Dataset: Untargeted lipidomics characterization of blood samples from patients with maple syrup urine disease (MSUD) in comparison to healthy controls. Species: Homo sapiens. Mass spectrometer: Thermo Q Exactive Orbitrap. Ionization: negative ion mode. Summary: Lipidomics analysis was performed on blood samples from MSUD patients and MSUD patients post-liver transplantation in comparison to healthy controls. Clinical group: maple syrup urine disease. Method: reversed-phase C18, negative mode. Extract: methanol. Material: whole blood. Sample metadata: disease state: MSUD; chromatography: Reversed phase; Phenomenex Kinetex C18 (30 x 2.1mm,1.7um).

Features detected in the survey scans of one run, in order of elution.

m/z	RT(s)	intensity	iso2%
195.905	102	1.3e4	-
143.914	102	1.2e4	-
160.938	102	1.0e4	-
371.244	102	8.1e3	-
195.102	102	8.0e3	-
379.156	102	7.9e3	-
321.243	102	3.5e4	-
396.146	102	3.1e4	-
506.234	102	2.6e4	-
409.146	102	1.5e4	-
453.181	102	1.5e4	-
941.453	102	1.1e4	-
171.946	102	9.9e3	-
283.155	102	8.0e3	-
329.234	102	7.2e3	-
231.124	102	6.4e3	-
299.187	102	6.4e3	-
505.228	102	1.1e4	-
158.089	102	6.5e3	-
514.673	103	7.6e4	-
236.992	103	2.5e4	-
270.216	103	2.0e4	-
1227.336	103	1.7e4	-
1245.342	103	8.3e3	-
305.240	103	5.8e3	-
1229.332	103	1.3e5	35
672.188	103	1.1e5	-
233.154	103	1.0e5	-
1289.390	103	9.4e4	41
570.173	103	6.5e4	-
630.178	103	6.0e4	-
672.224	103	3.7e4	-
654.155	103	2.2e4	-
316.890	103	1.5e4	-
696.202	103	1.4e4	-
1288.396	103	1.2e4	-
602.162	103	1.2e4	-
1307.400	103	1.1e4	-
650.140	103	1.1e4	-
677.228	103	9.8e3	-
811.533	103	8.7e3	-
613.175	103	7.7e3	-
615.170	104	1.1e5	-
509.326	104	8.8e4	-
696.165	104	2.0e4	-
481.353	104	1.5e4	-
623.669	104	1.3e4	-
283.281	104	5.8e3	-
397.227	104	1.7e5	-
291.200	104	6.3e4	-
1247.342	104	5.1e4	-
430.317	104	2.2e4	-
561.251	104	1.6e4	-
461.291	104	7.8e3	-
619.289	105	1.5e5	-
441.253	105	8.1e4	-
463.166	105	7.6e4	37
449.150	105	1.8e4	-
635.181	105	1.5e4	-
183.138	105	1.0e4	-
1308.402	105	1.0e4	-
137.023	105	7.9e3	-
595.289	105	4.7e4	-
616.173	105	4.2e4	-
249.186	105	4.0e4	-
710.150	105	2.0e4	53
202.987	105	1.7e4	-
1287.393	105	1.2e4	-
367.358	105	8.0e3	-
429.333	106	8.1e4	-
485.279	106	4.0e4	-
563.218	106	3.4e4	-
529.305	106	2.4e4	-
480.333	106	1.8e4	-
396.252	106	1.3e4	-
422.328	106	1.1e4	-
278.221	106	1.1e4	-
570.284	106	1.0e5	-
505.213	106	2.1e4	-
697.170	106	1.6e4	-
617.357	106	1.1e4	-
341.109	106	8.8e3	-
389.270	106	8.0e3	-
241.056	106	7.2e3	-
993.411	107	2.8e4	-
476.219	107	1.8e4	-
573.331	107	1.6e4	-
531.273	107	1.4e4	-
520.252	107	1.1e4	-
460.245	108	7.5e4	-
925.462	108	1.8e4	-
287.994	108	1.1e4	-
337.185	108	5.0e4	-
335.190	108	2.7e4	-
660.168	108	1.6e4	-
141.018	108	1.1e4	-
769.378	108	9.4e3	-
345.244	108	8.5e3	-
555.273	108	8.2e3	-
283.192	108	7.9e3	-
229.181	108	7.5e3	-
166.050	108	7.4e3	-
543.318	108	6.2e3	-
433.236	109	1.4e5	-
457.236	109	1.3e5	-
421.227	109	7.3e4	-
694.358	109	2.0e4	-
139.075	109	8.9e3	-
680.341	109	8.5e3	-
315.145	109	8.0e3	-
207.050	109	6.7e3	-
546.284	109	8.7e4	-
161.934	109	1.6e4	-
179.070	109	6.8e3	-
583.187	110	5.5e4	-
600.331	110	4.4e4	-
323.259	110	3.8e4	-
496.268	110	3.3e4	-
214.189	110	2.3e4	-
329.161	110	8.3e3	-
576.331	110	3.6e4	-
507.273	110	3.4e4	-
653.536	110	9.4e3	-
441.322	110	9.4e3	-
134.864	110	9.1e3	-
177.091	110	6.8e3	-
338.188	110	1.2e4	-
219.007	110	8.2e3	-
608.357	111	4.9e4	-
456.333	111	4.6e4	-
410.162	111	3.7e4	-
449.327	111	1.8e4	-
255.247	111	1.4e4	-
161.913	111	1.1e4	-
339.327	111	9.1e3	-
160.934	111	1.3e5	-
407.187	111	9.5e4	-
194.905	111	6.7e4	-
424.247	111	4.6e4	-
474.263	111	3.1e4	-
722.387	111	1.9e4	-
431.317	111	1.8e4	-
255.222	111	1.6e4	-
383.143	111	1.4e4	-
389.180	111	1.2e4	-
489.191	111	1.1e4	-
342.265	111	1.0e4	-
225.115	111	9.8e3	-
162.930	111	8.1e3	-
371.244	111	5.9e3	-
367.216	111	1.4e5	-
147.790	111	6.5e4	-
611.037	111	4.6e4	-
183.012	111	4.6e4	-
498.263	111	4.5e4	-
305.216	111	3.1e4	-
200.858	111	2.4e4	-
423.162	111	2.4e4	-
467.196	111	2.3e4	-
441.358	111	1.6e4	-
604.364	111	1.5e4	-
146.874	111	1.2e4	-
255.135	111	8.2e3	-
399.275	111	7.8e3	-
172.097	111	7.8e3	-
250.145	112	4.4e4	-
621.305	112	2.5e4	-
572.336	112	1.8e4	-
299.223	112	1.7e4	-
171.946	112	1.2e4	-
383.280	112	1.2e4	-
361.011	112	9.0e3	-
277.145	112	8.4e3	-
483.174	112	7.1e3	-
483.252	112	1.7e4	-
552.296	112	1.5e4	-
483.369	112	1.4e4	-
209.129	112	8.8e3	-
201.149	112	8.7e3	-
283.281	112	6.9e3	-
571.289	113	1.0e5	-
496.268	113	8.6e4	-
347.259	113	4.2e4	-
297.135	113	1.2e4	-
186.121	113	6.8e3	-
452.278	114	5.3e4	-
411.242	114	5.2e4	-
624.316	114	3.3e4	-
566.310	114	2.9e4	-
455.268	114	3.0e4	-
462.261	114	2.9e4	-
524.290	114	1.3e4	-
544.265	114	1.2e4	-
287.114	114	8.4e3	-
329.233	114	7.0e3	-
275.202	115	6.1e4	-
221.154	115	1.4e4	-
437.327	115	1.4e4	-
226.121	115	1.2e4	-
237.916	115	1.2e4	-
